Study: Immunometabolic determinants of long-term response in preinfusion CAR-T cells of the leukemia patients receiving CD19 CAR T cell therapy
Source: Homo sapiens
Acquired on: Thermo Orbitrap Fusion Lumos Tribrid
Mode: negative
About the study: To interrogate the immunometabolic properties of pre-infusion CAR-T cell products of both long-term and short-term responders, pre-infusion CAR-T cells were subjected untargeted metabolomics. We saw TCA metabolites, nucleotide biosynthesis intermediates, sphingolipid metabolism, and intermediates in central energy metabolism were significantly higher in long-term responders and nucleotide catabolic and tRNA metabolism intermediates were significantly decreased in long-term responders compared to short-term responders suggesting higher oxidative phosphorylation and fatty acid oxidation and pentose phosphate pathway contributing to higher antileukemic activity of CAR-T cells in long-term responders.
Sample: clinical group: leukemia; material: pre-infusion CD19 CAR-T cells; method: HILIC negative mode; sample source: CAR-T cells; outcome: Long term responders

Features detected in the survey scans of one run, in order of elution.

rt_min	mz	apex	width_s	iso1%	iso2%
11.18	88.0040	2.8e5	5	-	-
11.18	110.0360	3.8e4	96	-	-
11.18	157.0619	3.1e4	200	-	-
11.20	202.0537	4.3e4	14	-	-
11.20	139.0513	4.2e4	107	-	-
11.21	113.0357	4.7e4	101	-	-
11.22	128.0354	2.0e5	9	-	-
11.22	151.0513	5.6e4	126	-	-
11.22	86.0248	4.4e4	115	-	-
11.23	110.0248	1.0e5	172	-	-
11.23	115.0513	6.5e4	147	-	-
11.23	118.0411	3.3e4	133	-	-
11.24	121.0296	2.4e5	10	-	-
11.24	91.0302	1.9e5	13	-	-
11.24	120.0568	4.0e4	134	-	-
11.24	125.0357	5.8e4	124	-	-
11.25	87.0088	2.4e5	13	-	-
11.25	95.0251	2.4e5	143	-	-
11.26	124.0404	2.9e5	10	-	-
11.26	85.0043	2.2e5	2	-	-
11.26	122.0248	1.8e5	20	-	-
11.26	94.0298	1.4e5	10	-	-
11.26	220.9958	3.3e4	44	-	-
11.27	116.0353	1.7e5	79	-	-
11.27	123.0564	5.7e4	122	-	-
11.28	201.6819	3.1e4	7	-	-
11.29	88.0040	2.9e5	7	-	-
11.29	98.0247	2.3e5	109	-	-
11.29	114.0197	1.8e5	24	-	-
11.29	368.8994	3.9e4	45	-	-
11.29	136.0516	3.7e4	19	-	-
11.30	115.0401	2.6e5	9	-	-
11.30	87.0087	2.5e5	4	-	-
11.30	390.9647	7.6e4	38	-	-
11.30	127.0513	3.9e4	117	-	-
11.31	87.0200	4.3e4	121	-	-
11.33	123.0219	6.0e4	74	-	-
11.34	202.4751	3.7e4	10	-	-
11.34	202.0460	3.6e4	7	-	-
11.34	94.0298	1.3e5	8	-	-
11.36	124.1220	1.9e5	20	6	-
11.36	202.0903	1.6e5	13	-	-
11.36	202.0932	1.0e5	11	-	-
11.37	88.0040	2.6e5	3	-	-
11.37	91.0301	1.4e5	4	-	-
11.39	202.0563	7.6e4	6	-	-
11.41	87.0088	2.7e5	6	-	-
11.41	115.0401	2.6e5	7	-	-
11.41	90.0278	4.1e4	83	-	-
11.42	124.0404	2.7e5	6	-	-
11.42	128.0354	2.0e5	11	-	-
11.42	299.0061	9.3e4	48	-	-
11.43	202.0298	4.4e4	12	-	-
11.43	202.9869	4.0e4	37	-	-
11.44	101.0244	2.3e5	116	-	-
11.44	118.0299	8.0e4	184	-	-
11.45	91.0302	1.6e5	5	-	-
11.48	124.0405	2.9e5	4	8	-
11.48	94.0298	1.4e5	39	-	-
11.49	91.0302	1.5e5	2	-	-
11.49	174.8286	4.1e4	38	-	-
11.51	128.0353	2.1e5	3	-	-
11.51	374.9921	4.1e4	34	-	-
11.52	276.9406	8.1e4	47	-	-
11.52	91.0302	1.6e5	3	-	-
11.54	124.0404	2.8e5	18	-	-
11.55	87.0088	2.6e5	8	-	-
11.55	100.0040	1.6e5	120	-	-
11.55	202.0899	1.4e5	8	-	-
11.56	88.0040	2.8e5	6	-	-
11.56	303.9524	3.3e4	95	-	-
11.57	124.1219	1.8e5	78	-	-
11.57	170.8332	1.6e5	55	-	-
11.58	128.0354	1.9e5	16	-	-
11.58	122.0248	1.9e5	62	-	-
11.58	168.8363	1.0e5	44	-	-
11.58	172.8305	9.2e4	36	-	-
11.58	202.0580	5.5e4	4	-	-
11.58	96.9762	4.8e4	65	-	-
11.59	202.0900	1.7e5	6	-	-
11.59	91.0302	1.6e5	3	-	-
11.59	192.9587	2.9e4	44	-	-
11.61	202.0491	4.1e4	11	-	-
11.61	416.0222	3.1e4	80	-	-
11.61	87.0088	2.8e5	205	4	-
11.61	113.0244	8.1e4	244	-	-
11.62	208.9303	5.0e4	22	-	-
11.62	171.0200	3.4e4	344	-	-
11.63	129.0194	1.4e5	309	-	-
11.63	144.0303	3.2e4	149	-	-
11.64	127.0013	8.2e4	99	-	-
11.64	134.8653	3.0e4	33	-	-
11.65	115.0401	2.7e5	19	-	-
11.65	116.9286	2.2e5	8	-	-
11.66	273.9786	3.6e4	31	-	-
11.68	184.8867	3.8e4	43	-	-
11.69	91.0302	1.8e5	14	-	-
11.69	121.0295	3.1e5	131	-	-
11.69	160.8421	2.3e5	48	-	-
11.69	162.8391	2.2e5	50	-	-
11.69	201.6850	4.7e4	16	-	-
11.70	116.9286	3.0e5	3	-	-
11.71	202.0611	1.2e5	28	-	-
11.71	186.8656	3.3e4	25	-	-
11.75	112.9993	3.1e5	4	-	-
11.75	273.8910	4.1e4	30	-	-
11.76	164.8361	6.8e4	50	-	-
11.77	202.4730	3.8e4	10	-	-
11.79	314.9054	3.1e4	26	-	-
11.80	336.8874	5.4e4	26	-	-
11.81	111.0088	1.9e5	162	7	-
11.81	128.0354	1.8e5	5	-	-
11.83	112.9993	3.0e5	5	-	-
11.84	179.0381	7.1e4	3	-	-
11.88	202.4728	4.3e4	3	-	-
11.90	85.0044	3.1e5	33	-	-
11.90	115.0401	2.2e5	10	-	-
11.90	91.0302	1.6e5	7	-	-
11.91	202.4760	3.7e4	17	-	-
11.91	295.0047	3.2e4	43	-	-
11.91	274.8873	3.1e4	33	-	-
11.92	128.0353	1.7e5	186	-	-
11.93	177.9032	5.0e4	38	-	-
11.93	338.8985	3.1e4	34	-	-
11.94	193.0243	3.3e4	63	-	-
11.95	334.8729	6.8e4	35	19	-
11.95	213.0014	4.1e4	55	-	-
11.96	119.0170	2.2e5	17	-	-
11.96	202.0480	5.4e4	4	-	-
11.99	213.8796	9.0e4	50	-	-
12.00	156.9253	3.4e4	36	-	-
12.01	119.0170	2.6e5	3	-	-
12.01	91.0302	1.6e5	4	-	-
12.02	112.9992	2.9e5	4	-	-
12.03	154.9283	9.4e4	51	-	-
12.04	358.9093	3.1e4	34	-	-
12.05	202.0896	1.9e5	6	-	-
12.05	202.0610	9.1e4	3	-	-
12.06	119.0170	2.8e5	3	-	-
12.07	202.4724	3.2e4	5	-	-
12.09	115.0400	2.1e5	4	-	-
12.09	91.0302	1.4e5	6	-	-
12.09	210.9313	8.1e4	73	-	-
12.09	187.8612	7.1e4	73	-	-
12.12	119.0170	3.0e5	3	-	-
12.12	112.9992	2.6e5	4	-	-
12.12	202.0612	9.5e4	6	-	-
12.13	202.0901	2.4e5	5	-	-
12.13	202.0485	3.7e4	7	-	-
12.15	208.9343	1.9e5	73	-	-
12.16	215.8767	4.0e4	45	-	-
12.17	189.8581	4.9e4	61	-	-
12.19	202.0575	8.0e4	2	-	-
12.19	198.9838	4.8e4	46	-	-
12.19	202.1057	2.9e4	20	-	-
12.23	202.0407	3.7e4	4	-	-
12.24	115.0401	2.0e5	12	-	-
12.24	181.9473	5.9e4	61	-	-
12.29	314.8733	4.1e4	58	-	-
12.30	202.0897	2.3e5	6	-	-
12.30	202.4751	4.8e4	23	-	-
12.30	315.9275	3.0e4	77	-	-
12.31	112.0152	5.0e4	12	-	-
12.31	91.0302	1.4e5	13	-	-
12.31	202.0994	7.5e4	15	-	-
12.32	202.0550	9.1e4	6	-	-
12.35	202.0611	1.0e5	12	-	-
12.36	374.8944	8.9e4	70	-	-
12.38	254.9065	4.0e4	62	-	-
12.39	434.8612	7.0e4	66	-	-
12.39	398.9308	3.1e4	97	-	-
12.41	112.9878	4.3e4	9	-	-
12.42	202.0899	2.6e5	6	-	-
12.44	202.8095	3.1e4	46	-	-
12.48	202.0487	4.6e4	12	-	-
12.48	112.9892	4.4e4	4	-	-
12.49	350.8500	3.2e4	66	-	-
12.50	202.0890	2.3e5	12	-	-
12.50	115.0401	2.0e5	40	-	-
12.52	202.0613	1.2e5	4	-	-
12.54	202.0577	7.4e4	5	-	-
12.54	370.8686	5.4e4	47	-	-
12.54	286.9119	3.7e4	57	-	-
12.55	332.8840	3.3e4	76	-	-
12.56	202.4725	4.5e4	7	-	-
12.56	202.0453	3.2e4	6	-	-
12.56	112.9893	5.6e4	10	-	-
12.57	202.0900	2.5e5	9	-	-
12.58	94.9251	7.7e4	149	-	-
12.61	202.4761	4.0e4	5	-	-
12.64	202.0579	9.1e4	2	-	-
12.67	202.0495	4.8e4	7	-	-
12.69	112.9992	2.3e5	2	-	-
12.69	202.0580	8.4e4	6	-	-
12.70	202.0612	8.8e4	8	-	-
12.73	112.9897	5.7e4	10	-	-
12.75	202.0534	6.2e4	8	-	-
12.76	112.9894	3.7e4	12	-	-
12.78	235.9536	3.5e4	74	-	-
12.80	202.0562	1.1e5	13	-	-
12.85	92.9280	1.1e5	181	-	-
12.85	237.0912	3.4e4	67	-	-
12.87	118.9182	3.1e4	69	-	-
12.90	202.0931	1.6e5	42	-	-
12.90	112.9893	6.0e4	5	-	-
12.92	202.1023	4.7e4	4	-	-
12.94	125.8999	3.3e4	32	-	-
12.97	216.8537	3.1e4	96	-	-
12.99	202.0993	6.6e4	7	-	-
13.02	119.9470	2.0e5	169	-	-
13.03	116.9325	3.2e4	14	-	-
13.05	202.0580	1.2e5	6	-	-
13.06	202.0513	4.2e4	9	-	-
13.07	178.2926	3.2e4	4	-	-
13.08	117.9287	2.1e5	115	-	-
13.09	197.9636	2.9e4	162	-	-
13.12	202.0898	2.8e5	16	-	-
13.12	134.8947	1.9e5	80	-	-
13.12	202.1025	4.8e4	14	-	-
13.12	257.8190	4.0e4	91	-	-
13.12	202.1091	3.6e4	14	-	-
13.12	167.8366	3.5e4	55	-	-
13.13	112.9892	9.2e4	4	-	-
13.13	136.8917	6.1e4	61	-	-
13.13	112.9878	5.9e4	16	-	-
13.19	202.0454	4.5e4	9	-	-
13.20	75.0087	3.4e5	14	-	-
13.21	202.4722	5.5e4	11	-	-
13.21	255.8220	3.9e4	100	-	-
13.21	169.8340	3.8e4	63	-	-
13.22	202.0906	2.7e5	4	-	-
13.22	112.9892	8.3e4	5	-	-
13.27	121.9441	7.0e4	169	-	-
13.30	178.2921	3.2e4	11	-	-
13.32	202.0893	2.8e5	9	-	-
13.32	112.9992	2.5e5	85	-	-
13.32	112.9895	8.6e4	3	-	-
13.39	112.9891	8.9e4	6	-	-
13.44	202.0907	2.9e5	8	-	-
13.44	112.9897	9.2e4	3	-	-
13.44	116.9339	3.4e4	7	-	-
13.45	202.0386	4.2e4	4	-	-
13.48	202.0580	1.1e5	4	-	-
13.51	202.0612	1.4e5	17	-	-
13.51	202.0502	4.4e4	4	-	-
13.51	112.9810	3.3e4	5	-	-
13.52	201.3520	4.7e4	12	-	-
13.52	202.8095	4.5e4	14	-	-
13.53	121.0295	3.3e5	11	-	-
13.54	112.9882	7.3e4	3	-	-
13.54	116.9335	3.4e4	4	-	-
13.55	112.9894	9.3e4	3	-	-
13.56	106.0410	3.0e4	10	-	-
13.59	201.6847	6.6e4	39	-	-
13.59	202.0463	4.8e4	10	-	-
13.60	132.8678	6.0e4	139	-	-
13.61	178.2920	3.1e4	5	-	-
13.62	112.9880	8.4e4	9	-	-
13.63	202.1134	3.5e4	6	-	-
13.64	202.0395	4.0e4	6	-	-
13.66	202.4719	6.4e4	5	-	-
13.67	123.9021	1.1e5	135	-	-
13.70	112.9893	1.0e5	8	-	-
13.70	125.9000	5.0e4	55	-	-
13.72	202.0582	1.1e5	4	-	-
13.72	116.9343	3.4e4	8	-	-
13.74	121.0295	3.3e5	9	-	-
13.75	202.0367	3.6e4	11	-	-
13.76	116.9339	3.0e4	5	-	-
13.77	202.1088	3.5e4	33	-	-
13.80	202.4758	7.2e4	8	-	-
13.86	202.0579	1.1e5	6	-	-
13.87	202.0448	6.4e4	8	-	-
13.88	202.0550	7.1e4	5	-	-
13.90	116.9340	4.0e4	30	-	-
13.90	106.0411	7.3e4	6	-	-
13.91	116.0254	2.3e5	237	-	-
13.92	112.9899	1.1e5	10	-	-
13.92	202.0514	5.7e4	9	-	-
13.92	202.1088	5.0e4	11	-	-
13.94	202.0445	4.7e4	5	-	-
13.96	201.6856	8.9e4	12	-	-
13.97	178.2919	4.3e4	12	-	-
13.98	202.4725	8.1e4	6	-	-
13.99	202.0454	4.5e4	7	-	-
13.99	202.0244	3.3e4	6	-	-
13.99	202.1298	3.2e4	6	-	-
13.99	202.1158	3.0e4	20	-	-
14.02	144.9918	3.4e4	206	-	-
14.05	330.9190	8.5e4	104	-	-
14.06	329.1521	2.9e4	75	-	-
14.08	112.9891	1.1e5	9	-	-
14.09	116.9320	3.3e4	9	-	-
14.13	202.1056	6.1e4	18	-	-
14.13	202.0484	5.7e4	3	-	-
14.14	202.0558	1.1e5	8	-	-
14.14	202.0612	2.1e5	8	-	-
14.14	201.6827	8.1e4	16	-	-
14.15	91.0302	1.4e5	153	-	-
14.17	202.1025	7.9e4	10	-	-
14.20	138.0196	1.3e5	214	-	-
14.21	202.0475	5.5e4	8	-	-
14.22	75.0087	3.3e5	11	-	-
14.22	112.9894	9.8e4	6	-	-
14.29	202.1097	4.3e4	30	-	-
14.30	116.9336	4.3e4	9	-	-
14.30	125.8999	4.0e4	22	-	-
14.30	202.1135	3.1e4	17	-	-
14.31	155.0093	3.4e4	64	-	-
14.35	202.0899	3.4e5	8	-	-
14.36	156.0013	1.1e5	116	-	-
14.36	201.6860	7.7e4	11	-	-
14.36	326.1107	3.4e4	95	-	-
14.37	202.4753	8.1e4	13	-	-
14.37	288.0016	3.5e4	4	-	-
14.37	85.0063	3.0e4	5	-	-
14.38	115.0400	2.5e5	93	-	-
14.43	305.9869	2.9e4	29	-	-
14.44	112.9893	8.9e4	27	-	-
14.44	116.9334	3.6e4	11	-	-
14.46	143.0713	1.6e5	296	-	-
14.48	113.9943	7.6e4	14	-	-
14.52	112.9902	7.7e4	22	-	-
14.52	116.9338	4.2e4	14	-	-
14.54	202.4735	8.2e4	9	-	-
14.54	125.8999	4.0e4	15	-	-
14.55	202.0380	3.6e4	3	-	-
14.55	278.9971	3.2e4	51	-	-
14.58	288.0020	3.0e4	4	-	-
14.60	113.0243	4.7e4	6	-	-
14.60	202.0580	1.5e5	9	-	-
14.61	125.8999	4.3e4	12	-	-
14.62	116.9340	3.9e4	18	-	-
14.63	113.9942	9.9e4	10	-	-
14.63	201.6865	6.6e4	7	-	-
14.64	202.0486	5.0e4	3	-	-
14.66	178.2918	4.4e4	5	-	-
14.67	202.0610	2.2e5	29	-	-
14.70	129.0557	2.6e5	270	-	-
14.70	93.0094	2.3e5	107	-	-
14.71	118.0047	4.3e4	113	-	-
14.72	309.1010	3.0e4	5	-	-
14.73	202.0544	1.0e5	11	-	-
14.74	202.0468	6.4e4	11	-	-
14.77	201.6855	9.9e4	5	-	-
14.79	182.0092	3.2e4	65	-	-
14.80	288.0131	3.2e4	5	-	-
14.80	328.1684	2.9e4	11	-	-
14.81	202.0611	2.0e5	6	-	-
14.82	112.9895	9.0e4	3	-	-
14.82	288.0017	3.8e4	3	-	-
14.82	85.0059	3.4e4	3	-	-
14.83	202.4717	4.4e4	6	-	-
14.85	112.9815	4.7e4	5	-	-
14.88	202.4746	8.4e4	4	-	-
14.88	201.6874	5.2e4	3	-	-
14.89	112.9897	8.4e4	3	-	-
14.90	113.9943	1.5e5	12	-	-
14.90	112.0153	6.5e4	154	-	-
14.91	250.1447	2.5e5	127	-	-
14.92	285.9997	2.3e5	65	-	-
14.92	311.1686	2.0e5	108	-	-
14.94	112.9991	2.6e5	52	-	-
14.94	166.0145	9.0e4	25	-	-
14.95	137.9405	2.6e5	56	-	-
14.95	159.9392	1.9e5	120	-	-
14.96	72.9931	1.5e5	133	-	-
14.97	290.9687	2.9e5	103	-	-
14.98	144.0454	1.1e5	45	-	-
